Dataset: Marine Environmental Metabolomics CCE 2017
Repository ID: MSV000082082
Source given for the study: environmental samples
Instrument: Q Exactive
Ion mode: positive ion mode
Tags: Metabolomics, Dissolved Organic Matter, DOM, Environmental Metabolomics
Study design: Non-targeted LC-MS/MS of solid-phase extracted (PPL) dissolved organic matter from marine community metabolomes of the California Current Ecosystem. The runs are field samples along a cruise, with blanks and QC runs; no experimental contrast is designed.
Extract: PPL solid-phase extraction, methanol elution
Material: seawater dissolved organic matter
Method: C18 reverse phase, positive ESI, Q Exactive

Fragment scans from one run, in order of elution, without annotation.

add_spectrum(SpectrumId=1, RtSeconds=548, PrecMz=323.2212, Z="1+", ms2={
    323.2211: 0.57,
    231.1745: 0.86,
    213.1639: 0.97,
    171.1169: 0.33,
    147.1169: 0.79,
    145.1013: 0.34,
    135.1169: 0.46,
    133.1013: 1.00,
    131.0857: 0.37,
    121.1012: 0.66,
    119.0856: 0.41,
    105.0700: 0.39,
    93.0700: 0.40,
    91.0543: 0.38
})

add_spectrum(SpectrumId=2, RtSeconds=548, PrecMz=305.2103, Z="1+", ms2={
    305.2106: 1.00,
    287.1638: 0.36,
    213.1637: 0.43,
    171.1175: 0.28,
    163.0753: 0.34,
    147.1170: 0.43,
    133.1012: 0.33,
    121.1014: 0.28,
    119.0855: 0.23,
    107.0857: 0.33,
    105.0700: 0.57,
    93.0700: 0.31,
    91.0543: 0.39,
    79.0544: 0.25
})

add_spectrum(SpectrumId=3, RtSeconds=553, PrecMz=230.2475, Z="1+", ms2={
    230.2480: 0.18,
    212.2374: 1.00,
    111.1169: 0.02,
    97.1012: 0.09,
    83.0857: 0.13
})

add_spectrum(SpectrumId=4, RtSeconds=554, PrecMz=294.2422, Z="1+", ms2={
    276.2318: 0.72,
    276.1660: 0.13,
    246.2210: 0.14,
    171.1165: 0.13,
    163.1483: 0.22,
    133.1010: 0.13,
    121.1012: 0.36,
    119.0858: 0.17,
    107.0859: 0.21,
    95.0856: 0.21,
    93.0700: 1.00,
    91.0545: 0.38,
    81.0700: 0.17,
    79.0545: 0.51
})

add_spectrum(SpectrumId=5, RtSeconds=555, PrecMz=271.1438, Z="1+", ms2={
    271.1435: 1.00,
    256.1215: 0.14,
    253.1325: 0.12,
    243.1501: 0.40,
    230.2483: 0.14,
    228.1260: 0.39,
    226.1230: 0.81,
    215.1550: 0.08,
    212.2378: 0.35,
    211.0974: 0.17,
    197.0829: 0.10,
    187.1119: 0.08,
    157.1014: 0.07,
    108.0808: 0.12
})

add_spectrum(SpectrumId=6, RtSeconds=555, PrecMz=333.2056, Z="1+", ms2={
    333.2063: 1.00,
    315.1955: 0.29,
    297.1848: 0.17,
    287.2003: 0.13,
    273.1847: 0.25,
    217.1223: 0.13,
    173.1327: 0.20,
    171.1173: 0.14,
    159.1171: 0.13,
    157.1014: 0.12,
    121.1012: 0.16,
    119.0857: 0.11,
    107.0857: 0.15,
    95.0857: 0.11
})

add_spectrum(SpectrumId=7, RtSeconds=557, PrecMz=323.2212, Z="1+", ms2={
    323.2218: 0.51,
    231.1746: 1.00,
    213.1640: 0.98,
    171.1170: 0.32,
    147.1169: 0.73,
    145.1013: 0.34,
    135.1170: 0.36,
    133.1013: 0.98,
    131.0857: 0.32,
    121.1012: 0.48,
    119.0857: 0.36,
    105.0700: 0.33,
    93.0700: 0.24,
    91.0543: 0.36
})

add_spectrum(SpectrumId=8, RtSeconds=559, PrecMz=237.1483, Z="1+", ms2={
    237.1473: 0.27,
    219.1378: 0.14,
    173.1324: 0.10,
    159.1174: 0.10,
    141.0548: 0.25,
    137.0598: 0.07,
    125.1326: 0.11,
    121.1013: 0.18,
    113.0234: 1.00,
    107.0855: 0.11,
    95.0856: 0.09,
    93.0700: 0.06,
    85.0284: 0.08,
    83.0857: 0.07
})

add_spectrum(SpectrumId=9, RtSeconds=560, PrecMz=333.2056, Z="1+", ms2={
    333.2059: 1.00,
    315.1954: 0.21,
    297.1846: 0.10,
    287.2001: 0.08,
    277.1432: 0.08,
    273.1848: 0.10,
    185.1323: 0.10,
    173.1330: 0.08,
    171.1174: 0.09,
    159.1168: 0.11,
    157.1011: 0.10,
    145.1011: 0.09,
    119.0857: 0.09,
    107.0856: 0.11
})

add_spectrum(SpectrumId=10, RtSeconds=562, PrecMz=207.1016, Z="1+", ms2={
    207.1017: 0.18,
    189.0912: 1.00,
    161.0963: 0.10,
    147.0806: 0.10,
    143.0856: 0.02,
    133.1012: 0.05,
    119.0856: 0.06,
    105.0700: 0.05,
    91.0543: 0.03
})

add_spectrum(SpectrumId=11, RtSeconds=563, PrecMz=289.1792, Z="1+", ms2={
    289.1794: 1.00,
    271.1695: 0.51,
    243.1748: 0.24,
    229.1593: 0.32,
    225.1640: 0.16,
    189.1275: 0.17,
    183.1171: 0.19,
    171.1170: 0.21,
    161.0970: 0.16,
    151.0757: 0.16,
    149.0601: 0.50,
    145.1016: 0.19,
    121.1012: 0.18,
    90.9766: 0.18
})

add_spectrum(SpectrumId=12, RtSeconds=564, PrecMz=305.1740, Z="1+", ms2={
    305.1738: 1.00,
    287.2001: 0.12,
    287.1642: 0.32,
    269.1543: 0.11,
    259.1691: 0.17,
    249.1124: 0.10,
    245.1535: 0.17,
    227.1426: 0.13,
    203.1062: 0.11,
    161.0962: 0.12,
    159.1174: 0.13,
    151.0760: 0.13,
    119.0858: 0.11,
    109.0649: 0.14
})

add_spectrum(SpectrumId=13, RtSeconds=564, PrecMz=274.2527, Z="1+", ms2={
    274.2515: 1.00,
    164.1436: 0.51,
    159.1172: 0.14,
    147.1169: 0.17,
    145.1014: 0.16,
    138.1278: 0.22,
    133.1013: 0.15,
    119.0857: 0.30,
    109.1013: 0.19,
    107.0856: 0.21,
    105.0700: 0.32,
    95.0856: 0.31,
    93.0700: 0.19,
    81.0701: 0.32
})

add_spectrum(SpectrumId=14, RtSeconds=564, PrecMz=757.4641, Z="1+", ms2={
    757.4653: 1.00,
    739.4570: 0.10,
    697.4420: 0.23,
    679.4341: 0.09,
    661.4232: 0.03,
    481.3097: 0.03,
    449.3978: 0.02,
    250.0982: 0.02,
    95.9156: 0.02
})

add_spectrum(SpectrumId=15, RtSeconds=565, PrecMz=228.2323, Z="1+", ms2={
    228.2324: 1.00,
    210.2217: 0.03,
    186.9560: 0.01,
    181.9514: 0.03,
    163.9654: 0.01,
    163.9399: 0.05,
    123.1170: 0.02,
    111.1169: 0.02,
    109.1012: 0.07,
    97.1013: 0.04,
    95.0856: 0.15,
    88.0758: 0.02,
    83.0857: 0.05,
    81.0700: 0.11
})

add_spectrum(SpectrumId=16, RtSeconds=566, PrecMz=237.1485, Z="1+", ms2={
    237.1482: 0.41,
    219.1382: 0.48,
    205.1225: 0.27,
    191.1431: 0.20,
    177.1275: 0.26,
    173.1326: 0.37,
    161.1327: 0.32,
    159.1170: 0.45,
    141.0547: 1.00,
    133.1013: 0.23,
    131.0857: 0.14,
    121.1014: 0.19,
    119.0857: 0.16,
    105.0700: 0.14
})

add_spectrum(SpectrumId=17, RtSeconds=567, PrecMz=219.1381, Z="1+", ms2={
    219.1382: 1.00,
    204.1146: 0.13,
    191.1431: 0.05,
    191.1067: 0.02,
    190.0989: 0.09,
    189.0911: 0.04,
    188.1197: 0.04,
    187.1119: 0.10,
    177.0911: 0.13,
    175.0755: 0.02,
    172.0883: 0.02,
    159.1170: 0.12,
    159.0807: 0.02,
    151.0754: 0.03
})

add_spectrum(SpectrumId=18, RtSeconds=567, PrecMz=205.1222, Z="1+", ms2={
    205.1225: 0.95,
    187.1119: 0.09,
    177.1274: 0.08,
    161.1326: 0.08,
    159.1170: 1.00,
    149.0963: 0.10,
    144.0934: 0.08,
    133.1012: 0.05,
    132.0935: 0.06,
    131.0856: 0.51,
    121.1012: 0.04,
    119.0856: 0.10,
    117.0699: 0.06,
    105.0700: 0.08
})

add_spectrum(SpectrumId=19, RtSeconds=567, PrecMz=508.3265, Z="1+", ms2={
    508.3274: 0.69,
    178.1075: 0.05,
    132.1020: 0.22,
    104.1071: 1.00,
    86.0965: 0.04
})

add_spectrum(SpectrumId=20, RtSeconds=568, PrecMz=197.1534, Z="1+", ms2={
    197.1540: 0.23,
    179.1070: 0.61,
    161.0962: 0.13,
    141.0910: 1.00,
    135.1167: 0.21,
    133.1009: 0.28,
    131.9744: 0.20,
    123.0805: 0.93,
    113.9637: 0.35,
    109.1014: 0.19,
    107.0854: 0.24,
    95.0856: 0.89,
    93.0700: 0.12,
    81.0701: 0.22
})

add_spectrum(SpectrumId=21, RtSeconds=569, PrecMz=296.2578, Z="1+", ms2={
    278.2477: 1.00,
    260.2368: 0.10,
    123.1168: 0.10,
    121.1012: 0.20,
    112.0758: 0.08,
    109.1013: 0.15,
    107.0855: 0.16,
    95.0856: 0.20,
    93.0700: 0.13,
    86.0602: 0.19,
    82.0653: 0.14,
    81.0701: 0.23,
    80.0497: 0.12,
    79.0544: 0.15
})

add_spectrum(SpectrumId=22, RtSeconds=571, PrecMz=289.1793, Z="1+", ms2={
    289.1790: 0.81,
    271.1691: 0.30,
    243.1733: 0.15,
    231.1380: 0.31,
    225.1639: 0.10,
    205.1226: 0.10,
    175.0754: 0.26,
    157.1014: 0.12,
    151.0756: 1.00,
    145.1013: 0.10,
    137.0964: 0.11,
    133.1010: 0.13,
    119.0856: 0.10,
    95.0856: 0.14
})

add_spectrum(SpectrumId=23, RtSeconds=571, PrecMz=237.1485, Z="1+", ms2={
    237.1473: 0.29,
    219.1382: 0.94,
    205.1226: 0.97,
    191.1434: 0.26,
    187.1118: 0.19,
    177.1273: 0.20,
    161.1326: 1.00,
    159.1170: 0.87,
    135.1167: 0.13,
    133.1012: 0.18,
    131.0856: 0.18,
    121.1012: 0.17,
    119.0857: 0.19,
    107.0857: 0.13
})

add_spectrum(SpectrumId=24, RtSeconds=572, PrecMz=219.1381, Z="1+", ms2={
    219.1384: 1.00,
    204.1147: 0.11,
    191.1432: 0.07,
    190.0993: 0.07,
    189.0914: 0.04,
    188.1197: 0.03,
    187.1119: 0.10,
    177.0912: 0.11,
    173.1328: 0.05,
    163.0756: 0.03,
    159.1172: 0.14,
    159.0811: 0.03,
    145.1015: 0.03,
    131.0858: 0.04
})

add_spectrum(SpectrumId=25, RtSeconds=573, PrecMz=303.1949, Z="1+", ms2={
    303.1950: 1.00,
    285.1847: 0.08,
    207.1381: 0.17,
    189.1276: 0.10,
    179.1069: 0.13,
    161.0966: 0.10,
    159.1171: 0.07,
    151.0756: 0.30,
    135.1170: 0.08,
    133.1014: 0.11,
    123.0805: 0.21,
    107.0858: 0.09,
    95.0855: 0.10,
    95.0491: 0.08
})

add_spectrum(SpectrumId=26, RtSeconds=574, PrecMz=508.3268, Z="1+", ms2={
    508.3280: 0.71,
    132.1020: 0.20,
    104.1071: 1.00,
    86.0967: 0.04
})

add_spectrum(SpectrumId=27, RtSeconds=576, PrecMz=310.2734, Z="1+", ms2={
    292.2632: 1.00,
    274.2531: 0.31,
    159.1173: 0.36,
    145.1012: 0.35,
    135.1168: 0.31,
    133.1015: 0.29,
    131.0858: 0.28,
    121.1012: 0.24,
    107.0856: 0.32,
    105.0699: 0.26,
    95.0855: 0.65,
    93.0700: 0.49,
    86.0602: 0.58,
    81.0701: 0.89
})

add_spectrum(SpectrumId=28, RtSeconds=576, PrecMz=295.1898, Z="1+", ms2={
    295.1898: 0.26,
    239.1277: 0.24,
    221.1176: 1.00,
    203.1071: 0.20,
    193.1223: 0.34,
    175.1119: 0.39,
    165.0548: 0.11,
    161.0961: 0.15,
    139.1120: 0.20,
    133.1014: 0.20,
    121.1014: 0.13,
    101.0234: 0.39,
    85.0285: 0.86,
    83.0857: 0.11
})

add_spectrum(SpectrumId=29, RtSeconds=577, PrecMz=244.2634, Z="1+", ms2={
    244.2636: 0.13,
    226.2533: 1.00,
    111.1169: 0.02,
    97.1013: 0.09,
    83.0857: 0.12
})

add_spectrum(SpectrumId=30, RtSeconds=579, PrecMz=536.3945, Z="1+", ms2={
    536.3948: 1.00,
    518.3853: 0.51,
    500.3744: 0.81,
    482.3620: 0.30,
    471.5573: 0.04,
    463.8636: 0.03,
    447.3570: 0.03,
    343.0178: 0.03,
    316.2068: 0.03,
    267.7880: 0.03,
    184.0726: 0.04,
    156.1030: 0.06,
    109.1014: 0.05,
    95.0856: 0.05
})

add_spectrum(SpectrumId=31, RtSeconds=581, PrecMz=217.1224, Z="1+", ms2={
    217.1227: 1.00,
    199.1117: 0.08,
    187.0756: 0.06,
    175.1125: 0.07,
    175.0755: 0.07,
    174.0683: 0.09,
    171.1168: 0.12,
    157.1012: 0.06,
    143.0858: 0.07,
    133.1013: 0.15,
    129.0700: 0.07,
    123.0442: 0.08,
    105.0701: 0.09,
    97.0286: 0.33
})

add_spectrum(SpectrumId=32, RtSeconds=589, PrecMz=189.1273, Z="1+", ms2={
    189.1275: 1.00,
    171.1171: 0.61,
    161.0963: 0.03,
    159.1167: 0.12,
    156.0936: 0.25,
    147.1166: 0.09,
    147.0803: 0.08,
    145.1013: 0.13,
    143.0858: 0.09,
    133.1010: 0.07,
    131.0854: 0.03,
    121.9725: 0.03,
    119.0855: 0.09,
    105.0697: 0.08
})

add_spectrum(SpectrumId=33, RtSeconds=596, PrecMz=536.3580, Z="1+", ms2={
    536.3583: 0.87,
    132.1019: 0.20,
    104.1070: 1.00,
    86.0967: 0.04
})

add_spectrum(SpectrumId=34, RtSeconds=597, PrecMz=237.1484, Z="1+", ms2={
    237.1484: 1.00,
    219.1389: 0.29,
    173.1323: 0.14,
    172.9776: 0.11,
    161.1328: 0.13,
    159.1171: 0.12,
    153.0912: 0.21,
    145.1013: 0.12,
    135.0803: 0.11,
    121.1013: 0.11,
    119.0855: 0.11,
    109.1011: 0.12,
    107.0854: 0.16,
    81.0699: 0.12
})

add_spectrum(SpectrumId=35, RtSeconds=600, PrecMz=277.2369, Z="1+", ms2={
    259.1692: 0.06,
    221.1175: 0.43,
    203.1068: 0.21,
    165.0548: 1.00,
    151.0967: 0.03,
    147.0442: 0.84,
    89.0598: 0.10,
    85.1014: 0.02
})

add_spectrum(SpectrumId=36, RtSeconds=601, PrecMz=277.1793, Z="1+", ms2={
    277.1791: 0.07,
    259.1697: 0.07,
    221.1177: 0.46,
    203.1068: 0.19,
    165.0550: 1.00,
    147.0443: 0.74,
    119.0858: 0.02,
    119.0493: 0.02,
    89.0598: 0.03
})

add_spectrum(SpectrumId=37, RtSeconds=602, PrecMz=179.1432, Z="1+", ms2={
    179.1432: 1.00,
    161.1329: 0.05,
    155.9751: 0.04,
    137.0965: 0.04,
    133.1012: 0.03,
    123.1169: 0.08,
    123.0806: 0.14,
    121.1013: 0.15,
    120.0526: 0.03,
    119.0856: 0.04,
    109.1012: 0.02,
    109.0649: 0.05,
    107.0857: 0.07,
    95.0857: 0.04
})

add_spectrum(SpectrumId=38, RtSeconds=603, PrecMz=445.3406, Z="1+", ms2={
    445.3453: 1.00,
    430.0894: 0.03,
    427.2885: 0.03,
    171.1171: 0.04,
    167.1068: 0.03,
    161.1331: 0.03,
    121.1009: 0.04,
    119.0859: 0.04,
    109.1012: 0.03,
    107.0859: 0.03,
    105.0698: 0.05,
    95.0856: 0.04,
    93.0699: 0.03,
    81.0701: 0.03
})

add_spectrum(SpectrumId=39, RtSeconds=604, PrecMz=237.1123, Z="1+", ms2={
    237.1114: 0.64,
    219.1016: 0.14,
    209.1174: 1.00,
    195.1019: 0.14,
    191.1065: 0.23,
    181.1228: 0.12,
    181.0497: 0.65,
    172.9778: 0.11,
    153.0547: 0.43,
    121.1011: 0.13,
    111.0806: 0.10,
    111.0442: 0.28,
    107.0856: 0.11,
    95.0858: 0.13
})

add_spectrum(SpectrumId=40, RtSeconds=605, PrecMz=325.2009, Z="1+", ms2={
    325.2029: 0.04,
    293.1746: 0.08,
    269.1383: 0.18,
    251.1275: 0.03,
    237.1124: 0.89,
    219.1020: 0.03,
    209.1175: 1.00,
    191.1068: 0.05,
    181.1224: 0.03,
    181.0497: 0.05,
    153.0548: 0.08,
    115.0391: 0.03,
    111.0441: 0.05
})

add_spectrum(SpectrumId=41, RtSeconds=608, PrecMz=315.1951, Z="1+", ms2={
    315.1951: 0.88,
    297.2961: 0.06,
    297.1845: 0.48,
    269.1900: 0.16,
    229.1953: 0.69,
    227.1436: 0.06,
    213.1276: 0.08,
    199.1116: 0.09,
    187.1119: 1.00,
    173.1327: 0.09,
    133.1009: 0.05,
    131.0853: 0.06,
    107.0856: 0.05,
    95.0855: 0.05
})

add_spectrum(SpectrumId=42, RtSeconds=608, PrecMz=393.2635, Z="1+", ms2={
    393.2653: 0.08,
    239.1639: 0.05,
    211.1325: 0.22,
    193.1227: 0.14,
    183.1381: 0.35,
    165.1275: 0.08,
    155.1064: 0.12,
    153.0911: 0.31,
    147.1171: 0.05,
    137.0963: 1.00,
    113.0599: 0.07,
    109.1013: 0.37,
    97.0650: 0.10,
    95.0494: 0.06
})

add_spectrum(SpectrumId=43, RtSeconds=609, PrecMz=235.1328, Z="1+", ms2={
    235.1330: 0.44,
    217.1226: 1.00,
    189.1272: 0.05,
    188.0834: 0.04,
    179.0704: 0.08,
    175.1480: 0.04,
    175.1122: 0.06,
    175.0755: 0.14,
    147.0805: 0.06,
    133.1013: 0.05,
    133.0648: 0.06,
    119.0856: 0.06,
    105.0700: 0.04,
    95.0855: 0.04
})

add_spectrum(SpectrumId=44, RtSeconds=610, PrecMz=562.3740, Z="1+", ms2={
    562.3745: 0.82,
    132.1020: 0.18,
    104.1071: 1.00,
    86.0965: 0.04
})

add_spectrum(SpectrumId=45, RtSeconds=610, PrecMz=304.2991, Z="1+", ms2={
    304.2996: 1.00,
    212.2375: 0.25,
    91.0543: 0.44,
    80.0498: 0.01
})

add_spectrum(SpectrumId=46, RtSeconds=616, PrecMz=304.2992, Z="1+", ms2={
    304.2995: 1.00,
    212.2374: 0.21,
    91.0543: 0.34,
    80.0497: 0.03
})

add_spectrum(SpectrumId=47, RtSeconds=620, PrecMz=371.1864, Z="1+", ms2={
    371.1829: 0.77,
    339.1944: 0.05,
    282.2792: 0.06,
    282.2501: 0.02,
    259.0603: 0.12,
    243.1027: 1.00,
    200.0479: 0.20,
    151.0735: 0.11,
    130.9773: 0.08,
    121.1010: 0.02,
    107.0854: 0.02,
    95.0857: 0.03
})

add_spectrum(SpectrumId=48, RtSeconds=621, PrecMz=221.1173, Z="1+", ms2={
    221.1174: 0.55,
    203.1067: 0.19,
    193.1224: 0.04,
    179.1067: 0.60,
    175.1119: 0.23,
    165.0547: 0.72,
    161.0962: 1.00,
    137.0598: 0.13,
    133.1012: 0.03,
    105.0699: 0.02
})

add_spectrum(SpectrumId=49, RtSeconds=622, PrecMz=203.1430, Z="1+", ms2={
    203.1431: 1.00,
    185.1325: 0.32,
    170.1090: 0.13,
    161.1325: 0.02,
    161.0961: 0.02,
    159.1169: 0.01,
    157.1013: 0.06,
    156.0933: 0.01,
    155.0852: 0.01,
    145.1011: 0.01,
    143.0854: 0.01,
    119.0855: 0.03
})

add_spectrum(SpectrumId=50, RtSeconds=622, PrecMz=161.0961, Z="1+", ms2={
    161.0963: 1.00,
    146.0726: 0.08,
    143.0857: 0.02,
    133.1013: 0.24,
    133.0652: 0.04,
    131.0860: 0.02,
    128.0623: 0.02,
    121.0652: 0.02,
    119.0855: 0.08,
    117.0702: 0.02,
    113.9643: 0.01,
    105.0700: 0.23,
    93.0701: 0.02,
    91.0542: 0.06
})

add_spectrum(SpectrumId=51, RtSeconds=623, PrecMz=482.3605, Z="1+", ms2={
    482.3608: 0.19,
    184.0735: 0.14,
    124.9999: 0.05,
    104.1071: 1.00,
    86.0966: 0.10
})

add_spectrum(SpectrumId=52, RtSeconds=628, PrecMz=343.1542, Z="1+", ms2={
    231.1380: 0.05,
    163.0755: 1.00,
    135.1170: 0.02,
    119.0854: 0.02,
    107.0855: 0.02,
    105.0336: 0.67,
    95.0491: 0.03,
    93.0699: 0.03,
    91.0543: 0.03,
    79.0544: 0.02
})

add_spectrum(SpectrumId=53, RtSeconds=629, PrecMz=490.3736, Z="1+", ms2={
    490.3740: 0.92,
    132.1020: 0.20,
    104.1070: 1.00,
    86.0965: 0.03
})

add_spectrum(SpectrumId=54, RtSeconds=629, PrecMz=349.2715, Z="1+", ms2={
    349.2722: 1.00,
    303.2265: 0.02,
    159.1171: 0.02,
    149.0961: 0.02,
    147.1167: 0.03,
    145.1013: 0.02,
    133.1014: 0.03,
    121.1009: 0.02,
    119.0858: 0.02,
    109.1010: 0.03,
    107.0860: 0.02,
    97.0649: 0.03,
    95.0855: 0.03,
    93.0700: 0.02
})

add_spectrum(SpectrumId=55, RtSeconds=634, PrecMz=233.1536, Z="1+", ms2={
    233.1538: 1.00,
    215.1789: 0.01,
    177.0911: 0.14,
    173.1326: 0.05,
    173.0957: 0.02,
    161.0967: 0.01,
    159.1172: 0.01,
    149.0962: 0.06,
    145.1012: 0.01,
    131.0855: 0.01,
    121.0646: 0.01,
    107.0855: 0.01,
    107.0490: 0.04,
    105.0699: 0.01
})

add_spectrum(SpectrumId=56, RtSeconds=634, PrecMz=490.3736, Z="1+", ms2={
    490.3736: 1.00,
    132.1020: 0.21,
    104.1071: 0.96,
    86.0966: 0.03
})

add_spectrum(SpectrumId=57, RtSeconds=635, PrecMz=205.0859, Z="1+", ms2={
    154.9903: 0.06,
    149.0235: 1.00,
    131.9743: 0.21,
    121.0285: 0.03,
    113.9638: 0.37,
    90.9478: 0.02
})

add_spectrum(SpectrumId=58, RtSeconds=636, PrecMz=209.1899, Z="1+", ms2={
    209.1901: 1.00,
    153.1278: 0.05,
    139.1118: 0.16,
    125.0961: 0.14,
    121.1011: 0.05,
    117.9594: 0.06,
    111.0806: 0.08,
    107.0858: 0.06,
    97.0649: 0.12,
    95.0856: 0.07,
    93.0700: 0.04,
    85.0286: 0.07,
    83.0492: 0.04,
    81.0703: 0.04
})

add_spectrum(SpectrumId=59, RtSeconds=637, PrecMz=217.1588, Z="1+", ms2={
    217.1591: 1.00,
    199.1483: 0.15,
    184.1248: 0.02,
    175.1481: 0.03,
    173.1330: 0.01,
    171.1170: 0.20,
    170.1092: 0.03,
    161.0964: 0.02,
    159.1172: 0.02,
    157.1015: 0.03,
    143.0855: 0.03,
    133.1012: 0.04,
    90.9767: 0.01,
    80.9481: 0.05
})

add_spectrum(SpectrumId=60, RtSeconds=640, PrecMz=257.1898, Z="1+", ms2={
    257.1901: 0.53,
    215.1797: 0.27,
    201.1275: 0.16,
    173.1326: 1.00,
    171.1170: 0.16,
    161.1327: 0.31,
    159.1170: 0.16,
    145.1013: 0.35,
    135.1169: 0.46,
    133.1013: 0.31,
    131.0856: 0.52,
    123.0805: 0.22,
    105.0700: 0.16,
    95.0856: 0.17
})
